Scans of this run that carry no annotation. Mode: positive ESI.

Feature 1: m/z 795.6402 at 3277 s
|Peak m/z|Rel. Int.|
|---:|---:|
|136.153|33|
|137.165|42|
|139.171|40|
|147.028|26|
|159.011|51|
|227.020|85|
|240.989|29|
|285.207|40|
|303.331|40|
|327.329|92|
|330.996|77|
|457.376|45|
|463.358|33|
|491.555|27|
|493.578|35|
|494.582|100|
|541.581|39|
|566.974|40|
|573.654|28|
|643.167|42|
|647.577|42|
|651.754|40|
|671.024|32|
|727.702|31|
|750.752|31|
|758.706|31|
|783.789|31|
|791.801|53|
|792.798|66|

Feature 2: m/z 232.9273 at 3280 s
|Peak m/z|Rel. Int.|
|---:|---:|
|45.990|5|
|97.105|5|
|112.922|5|
|125.992|13|
|126.993|4|
|130.933|8|
|134.959|5|
|140.918|18|
|143.994|4|
|158.927|60|
|162.933|4|
|170.925|5|
|170.964|10|
|176.941|20|
|186.924|25|
|187.916|4|
|187.960|5|
|188.915|6|
|192.118|5|
|194.908|11|
|196.942|7|
|204.937|11|
|209.950|6|
|212.918|12|
|212.948|4|
|214.881|5|
|214.918|100|
|215.921|4|
|218.903|7|
|221.090|4|
|226.963|5|
|228.923|5|
|228.947|5|
|230.929|5|
|231.121|5|
|232.927|39|

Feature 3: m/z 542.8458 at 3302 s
|Peak m/z|Rel. Int.|
|---:|---:|
|314.856|37|
|332.864|35|
|334.861|12|
|350.879|35|
|351.864|16|
|368.886|45|
|392.833|57|
|394.835|14|
|410.843|77|
|411.838|16|
|412.841|26|
|413.802|21|
|426.786|14|
|428.855|100|
|430.853|26|
|431.852|18|
|434.261|16|
|446.865|35|
|447.862|22|
|454.833|13|
|464.870|22|
|466.788|15|
|468.834|11|
|475.799|13|
|479.819|13|
|481.814|12|
|483.795|12|
|486.792|18|
|487.815|13|
|490.127|14|
|498.485|14|
|498.993|14|
|507.501|11|
|510.003|12|
|521.801|17|
|522.798|13|

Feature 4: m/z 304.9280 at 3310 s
|Peak m/z|Rel. Int.|
|---:|---:|
|194.908|7|
|206.888|14|
|209.877|14|
|215.895|23|
|216.888|8|
|218.895|6|
|224.897|14|
|225.890|7|
|227.885|57|
|228.887|16|
|233.906|19|
|236.901|6|
|237.881|39|
|238.879|8|
|242.909|10|
|245.897|53|
|247.893|7|
|251.913|16|
|252.917|7|
|255.893|12|
|256.893|6|
|260.920|20|
|261.912|8|
|262.914|6|
|263.906|100|
|264.905|11|
|265.902|17|
|266.902|8|
|269.922|12|
|270.924|8|
|272.919|6|
|274.917|8|
|281.913|7|
|282.912|9|
|284.908|7|
|292.909|6|

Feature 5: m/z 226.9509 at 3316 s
|Peak m/z|Rel. Int.|
|---:|---:|
|101.950|6|
|104.960|8|
|118.944|7|
|120.954|10|
|122.968|10|
|138.965|52|
|140.979|7|
|148.949|15|
|156.975|100|
|157.975|11|
|158.975|8|
|158.989|7|
|164.925|10|
|166.960|27|
|167.919|7|
|171.928|6|
|174.985|89|
|175.984|5|
|176.985|7|
|177.912|5|
|180.949|5|
|182.933|14|
|183.953|5|
|184.971|83|
|185.932|9|
|186.966|5|
|191.943|20|
|193.949|12|
|194.916|6|
|198.969|5|
|200.949|20|
|201.946|5|
|202.962|5|
|203.966|5|
|207.987|8|
|209.950|5|

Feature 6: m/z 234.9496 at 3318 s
|Peak m/z|Rel. Int.|
|---:|---:|
|122.968|10|
|132.908|7|
|133.912|10|
|140.920|13|
|150.969|9|
|155.919|9|
|156.974|7|
|158.927|18|
|164.926|7|
|167.918|15|
|168.923|16|
|168.974|10|
|169.933|10|
|173.930|10|
|174.986|7|
|175.941|15|
|176.942|11|
|177.916|10|
|178.921|10|
|183.914|8|
|184.946|11|
|185.905|12|
|186.935|8|
|191.942|12|
|193.944|11|
|194.959|9|
|196.917|9|
|198.932|89|
|199.932|22|
|200.943|15|
|208.927|8|
|212.928|9|
|213.922|8|
|216.944|57|
|221.921|7|
|234.953|100|

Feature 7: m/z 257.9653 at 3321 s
|Peak m/z|Rel. Int.|
|---:|---:|
|140.919|6|
|157.916|7|
|158.925|15|
|176.942|4|
|180.921|4|
|184.915|5|
|187.922|7|
|194.909|10|
|196.909|6|
|198.931|33|
|198.964|5|
|199.927|8|
|201.910|6|
|208.928|7|
|212.920|14|
|213.923|6|
|214.923|12|
|216.938|40|
|217.930|6|
|218.930|13|
|220.921|7|
|223.954|7|
|228.070|7|
|232.936|6|
|233.938|6|
|234.950|100|
|235.950|10|
|238.925|5|
|239.946|5|
|241.918|6|
|248.945|8|
|252.958|17|
|257.969|25|

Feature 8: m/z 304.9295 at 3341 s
|Peak m/z|Rel. Int.|
|---:|---:|
|172.176|9|
|194.918|8|
|209.877|15|
|224.902|6|
|225.898|9|
|227.887|44|
|228.896|8|
|229.887|11|
|230.932|11|
|234.910|8|
|235.910|8|
|237.883|24|
|243.908|8|
|245.216|10|
|245.896|44|
|251.908|9|
|252.914|14|
|253.032|8|
|256.883|8|
|260.921|36|
|263.905|100|
|264.905|20|
|265.898|8|
|268.913|8|
|269.925|15|
|270.925|12|
|272.893|9|
|272.927|7|
|274.257|8|
|277.248|9|
|281.918|26|
|282.917|8|
|283.915|7|
|286.923|15|
|290.904|9|
|292.906|7|

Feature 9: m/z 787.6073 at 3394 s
|Peak m/z|Rel. Int.|
|---:|---:|
|124.999|7|
|146.982|6|
|184.072|100|
|185.077|10|
|186.077|6|
|267.261|7|
|579.540|6|
|600.514|8|
|601.514|5|
|603.528|11|
|604.527|10|
|605.555|13|
|606.561|5|
|725.504|6|
|777.898|8|
|783.571|18|
|784.559|13|
|785.566|9|
|785.639|9|

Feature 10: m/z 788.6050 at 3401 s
|Peak m/z|Rel. Int.|
|---:|---:|
|184.073|100|
|185.082|17|
|187.081|8|
|341.313|6|
|478.309|7|
|603.540|8|
|604.546|5|
|605.545|12|
|606.543|13|
|649.522|5|
|784.611|10|
|786.585|30|
|788.603|21|

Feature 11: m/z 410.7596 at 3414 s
|Peak m/z|Rel. Int.|
|---:|---:|
|125.001|15|
|157.011|7|
|162.942|10|
|163.014|11|
|166.064|13|
|168.004|7|
|193.052|10|
|194.978|7|
|275.973|7|
|283.158|7|
|295.199|23|
|296.202|9|
|305.230|11|
|313.207|8|
|317.170|7|
|319.192|11|
|321.210|47|
|322.210|23|
|323.229|9|
|327.233|7|
|330.872|7|
|331.216|9|
|336.038|9|
|337.195|9|
|339.221|56|
|340.219|19|
|341.220|9|
|343.196|100|
|344.200|18|
|357.230|17|
|359.235|10|
|361.206|31|
|362.213|10|
|362.264|9|
|363.204|9|
|400.772|9|

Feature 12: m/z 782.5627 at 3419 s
|Peak m/z|Rel. Int.|
|---:|---:|
|124.996|5|
|146.981|5|
|184.074|100|
|185.077|5|
|577.522|4|
|578.516|3|
|599.500|4|
|600.492|3|
|723.463|3|
|779.512|2|
|782.572|22|

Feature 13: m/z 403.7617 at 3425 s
|Peak m/z|Rel. Int.|
|---:|---:|
|125.000|15|
|136.934|14|
|154.940|12|
|162.946|14|
|163.013|12|
|184.077|26|
|192.959|11|
|215.127|15|
|228.964|16|
|233.139|13|
|292.889|12|
|299.917|11|
|313.207|41|
|321.212|37|
|329.226|13|
|331.214|39|
|333.224|17|
|339.222|100|
|340.225|15|
|341.234|14|
|341.863|15|
|343.197|84|
|344.199|33|
|345.199|13|
|352.961|16|
|356.866|13|
|357.230|23|
|359.281|16|
|360.264|14|
|361.202|12|
|362.208|15|
|365.235|12|
|367.199|23|
|368.287|19|
|379.773|14|
|403.766|22|

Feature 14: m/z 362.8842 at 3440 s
|Peak m/z|Rel. Int.|
|---:|---:|
|140.917|21|
|158.926|17|
|170.928|25|
|176.939|14|
|186.923|15|
|214.917|100|
|232.928|42|
|242.152|22|
|250.939|28|
|252.918|21|
|254.907|16|
|260.867|15|
|264.826|15|
|267.906|15|
|278.033|15|
|284.895|20|
|289.910|21|
|290.911|23|
|295.890|23|
|297.889|21|
|298.912|23|
|300.889|23|
|314.967|15|
|316.991|19|
|321.216|46|
|325.871|15|
|326.890|24|
|328.370|15|
|335.067|15|
|339.224|55|
|339.276|24|
|340.227|14|
|355.827|19|
|356.363|14|
|357.226|27|
|362.880|18|

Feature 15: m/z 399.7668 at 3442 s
|Peak m/z|Rel. Int.|
|---:|---:|
|125.000|26|
|136.930|16|
|162.946|9|
|163.016|42|
|166.065|11|
|181.026|10|
|184.074|20|
|232.931|16|
|250.939|10|
|253.147|8|
|280.125|8|
|283.264|9|
|295.193|43|
|296.194|11|
|312.014|9|
|313.208|48|
|314.206|11|
|321.214|46|
|321.878|13|
|322.220|18|
|323.221|8|
|331.216|28|
|334.878|13|
|337.204|17|
|339.222|100|
|340.227|22|
|343.208|18|
|348.871|9|
|349.229|9|
|350.280|10|
|351.203|9|
|357.231|39|
|358.259|13|
|359.278|23|
|362.873|11|
|399.768|37|

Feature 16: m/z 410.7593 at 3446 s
|Peak m/z|Rel. Int.|
|---:|---:|
|125.000|28|
|162.951|8|
|163.015|17|
|166.066|9|
|181.026|8|
|184.076|11|
|198.974|7|
|206.930|7|
|214.917|8|
|215.056|7|
|232.919|8|
|232.938|13|
|250.945|7|
|295.194|12|
|313.208|8|
|319.196|12|
|319.872|9|
|321.212|13|
|331.211|8|
|332.228|8|
|333.236|10|
|337.200|42|
|339.220|21|
|340.221|9|
|343.194|100|
|344.194|54|
|345.188|8|
|355.195|8|
|357.230|10|
|361.205|29|
|365.875|9|
|366.868|7|
|366.919|7|
|368.197|7|
|384.877|8|
|410.759|44|

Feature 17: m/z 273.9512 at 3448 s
|Peak m/z|Rel. Int.|
|---:|---:|
|52.004|7|
|134.952|14|
|140.918|40|
|158.928|100|
|170.927|8|
|175.899|8|
|176.887|7|
|176.940|19|
|177.940|8|
|180.897|8|
|183.897|9|
|183.929|9|
|185.122|10|
|186.922|12|
|189.940|9|
|194.955|11|
|197.943|9|
|204.929|12|
|209.900|8|
|212.918|16|
|212.944|8|
|214.919|47|
|226.953|13|
|230.931|10|
|232.930|46|
|233.932|11|
|234.950|11|
|237.928|8|
|240.943|8|
|247.914|8|
|250.938|31|
|251.924|8|
|252.867|10|
|254.917|8|
|258.897|8|
|260.911|11|

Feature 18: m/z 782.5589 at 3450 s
|Peak m/z|Rel. Int.|
|---:|---:|
|95.087|2|
|146.982|15|
|184.073|100|
|185.077|3|
|467.251|2|
|577.515|5|
|578.523|3|
|599.499|6|
|600.496|3|
|601.506|2|
|723.482|3|
|779.975|3|
|782.563|11|

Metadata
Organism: Homo sapiens
Mass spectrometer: maXis
Study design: Metabolomics of human cystic fibrosis lung tissue samples analysed by mass spectrometry.
Material: lung tissue
Clinical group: cystic fibrosis
Method: maXis instrument
Title: CysticFibrosis LungTissue
